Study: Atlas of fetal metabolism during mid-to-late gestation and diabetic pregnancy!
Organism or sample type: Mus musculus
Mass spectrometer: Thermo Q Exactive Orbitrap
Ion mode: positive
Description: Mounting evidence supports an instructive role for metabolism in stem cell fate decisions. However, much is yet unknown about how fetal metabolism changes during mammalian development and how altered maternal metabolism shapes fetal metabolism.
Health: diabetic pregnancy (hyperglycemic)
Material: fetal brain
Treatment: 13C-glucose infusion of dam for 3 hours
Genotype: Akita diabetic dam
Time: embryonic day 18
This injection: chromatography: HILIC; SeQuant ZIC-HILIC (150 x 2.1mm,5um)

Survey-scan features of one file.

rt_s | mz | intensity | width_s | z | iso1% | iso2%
1516 | 230.2474 | 6.5e4 | 42 | 1 | 15 | -
1516 | 264.2526 | 4.5e3 | 60 | - | - | -
1519 | 304.2991 | 1.2e4 | 49 | - | - | -
1519 | 159.1489 | 8.7e3 | 219 | - | - | -
1519 | 230.2108 | 5.5e3 | 39 | - | - | -
1519 | 209.0600 | 5.0e3 | 32 | - | - | -
1519 | 218.1020 | 4.7e3 | 96 | - | - | -
1519 | 206.0888 | 4.3e3 | 39 | - | - | -
1519 | 188.0915 | 3.9e3 | 35 | - | - | -
1519 | 242.2835 | 3.7e3 | 56 | - | - | -
1523 | 409.2435 | 7.7e3 | 222 | - | - | -
1523 | 327.0770 | 6.5e3 | 63 | - | - | -
1523 | 247.2261 | 5.3e3 | 192 | - | - | -
1523 | 243.1948 | 4.0e3 | 14 | - | - | -
1523 | 179.1178 | 4.0e3 | 25 | - | - | -
1526 | 212.1785 | 2.1e4 | 35 | - | - | -
1526 | 251.1271 | 5.7e3 | 53 | - | - | -
1526 | 346.0309 | 4.8e3 | 39 | - | - | -
1530 | 171.1196 | 6.6e3 | 59 | - | - | -
1530 | 226.1221 | 5.4e3 | 42 | - | - | -
1530 | 316.2836 | 5.0e3 | 95 | - | - | -
1530 | 149.1371 | 4.3e3 | 28 | - | - | -
1533 | 195.1377 | 4.6e3 | 56 | - | - | -
1533 | 526.4303 | 4.5e3 | 63 | - | - | -
1533 | 268.1535 | 3.9e3 | 18 | - | - | -
1537 | 239.2365 | 4.7e3 | 49 | - | - | -
1537 | 149.1653 | 4.6e3 | 21 | - | - | -
1537 | 104.0991 | 4.5e3 | 21 | - | - | -
1537 | 424.3622 | 4.5e3 | 38 | - | - | -
1537 | 222.1693 | 4.3e3 | 46 | - | - | -
1537 | 452.3935 | 4.0e3 | 67 | - | - | -
1537 | 111.0807 | 3.9e3 | 28 | - | - | -
1541 | 219.1951 | 4.9e3 | 229 | - | - | -
1541 | 143.0701 | 4.0e3 | 25 | - | - | -
1544 | 202.2162 | 2.5e4 | 38 | - | - | -
1544 | 257.2215 | 4.8e3 | 84 | - | - | -
1544 | 234.0906 | 4.8e3 | 152 | - | - | -
1544 | 138.0912 | 4.4e3 | 70 | - | - | -
1547 | 228.2681 | 7.6e3 | 84 | - | - | -
1547 | 341.2173 | 5.8e3 | 171 | - | - | -
1547 | 127.0866 | 5.3e3 | 102 | - | - | -
1551 | 212.1159 | 8.6e3 | 106 | - | - | -
1551 | 140.0704 | 4.2e3 | 42 | - | - | -
1554 | 152.0704 | 4.5e3 | 39 | - | - | -
1554 | 226.0973 | 4.3e3 | 98 | - | - | -
1558 | 214.2525 | 4.8e3 | 81 | - | - | -
1561 | 198.0549 | 4.1e3 | 42 | - | - | -
1565 | 265.1658 | 3.9e3 | 42 | - | - | -
1569 | 218.1019 | 4.6e3 | 56 | - | - | -
1572 | 241.1441 | 4.2e3 | 56 | - | - | -
1572 | 242.1746 | 4.1e3 | 60 | - | - | -
1572 | 229.1263 | 3.9e3 | 35 | - | - | -
1575 | 212.0587 | 2.6e4 | 80 | - | - | -
1575 | 200.2369 | 7.2e3 | 106 | - | - | -
1575 | 213.1955 | 6.2e3 | 74 | - | - | -
1575 | 127.0753 | 4.4e3 | 77 | - | - | -
1575 | 103.0869 | 4.4e3 | 28 | - | - | -
1579 | 89.0714 | 4.1e3 | 45 | - | - | -
1582 | 171.1200 | 6.8e3 | 105 | - | - | -
1582 | 214.2163 | 5.5e3 | 32 | - | - | -
1586 | 174.1850 | 6.2e3 | 42 | - | - | -
1586 | 89.0602 | 4.2e3 | 35 | - | - | -
1589 | 158.1902 | 3.7e4 | 56 | - | - | -
1589 | 212.0112 | 3.4e4 | 31 | - | - | -
1589 | 171.0533 | 8.0e3 | 212 | - | - | -
1589 | 143.0701 | 5.1e3 | 32 | - | - | -
1589 | 251.2000 | 5.0e3 | 63 | - | - | -
1589 | 371.3148 | 4.6e3 | 91 | - | - | -
1597 | 212.0626 | 3.7e4 | 25 | - | - | -
1597 | 186.2214 | 3.5e4 | 133 | 1 | 13 | -
1597 | 424.3621 | 5.0e3 | 49 | - | - | -
1597 | 343.2048 | 4.7e3 | 165 | - | - | -
1597 | 198.1487 | 4.4e3 | 88 | - | - | -
1600 | 230.2108 | 5.1e3 | 21 | - | - | -
1604 | 192.1381 | 4.9e3 | 70 | - | - | -
1604 | 139.0752 | 4.6e3 | 88 | - | - | -
1604 | 199.1325 | 4.1e3 | 21 | - | - | -
1604 | 268.1537 | 3.9e3 | 70 | - | - | -
1607 | 264.2527 | 4.7e3 | 38 | - | - | -
1610 | 212.1145 | 6.5e3 | 32 | - | - | -
1610 | 166.0497 | 4.5e3 | 24 | - | - | -
1614 | 171.0538 | 7.2e3 | 55 | - | - | -
1614 | 251.1270 | 4.9e3 | 66 | - | - | -
1614 | 72.0814 | 4.4e3 | 28 | - | - | -
1614 | 154.1224 | 4.0e3 | 35 | - | - | -
1617 | 212.0621 | 3.5e4 | 14 | - | - | -
1621 | 201.1482 | 4.8e3 | 24 | - | - | -
1624 | 265.1655 | 4.1e3 | 45 | - | - | -
1628 | 226.1220 | 4.4e3 | 38 | - | - | -
1631 | 212.1180 | 8.2e3 | 56 | - | - | -
1631 | 171.0895 | 7.5e3 | 45 | - | - | -
1635 | 218.1828 | 4.2e3 | 21 | - | - | -
1638 | 212.0528 | 1.1e4 | 66 | - | - | -
1638 | 119.0856 | 4.4e3 | 98 | - | - | -
1642 | 112.0508 | 3.9e3 | 55 | - | - | -
1645 | 191.1924 | 4.7e3 | 31 | - | - | -
1645 | 319.1656 | 4.5e3 | 31 | - | - | -
1645 | 179.1065 | 4.4e3 | 14 | - | - | -
1645 | 101.0600 | 4.2e3 | 38 | - | - | -
1649 | 137.0960 | 3.9e3 | 24 | - | - | -
1655 | 170.0811 | 3.9e3 | 45 | - | - | -
1659 | 243.1949 | 4.4e3 | 80 | - | - | -
1659 | 242.1747 | 3.9e3 | 28 | - | - | -
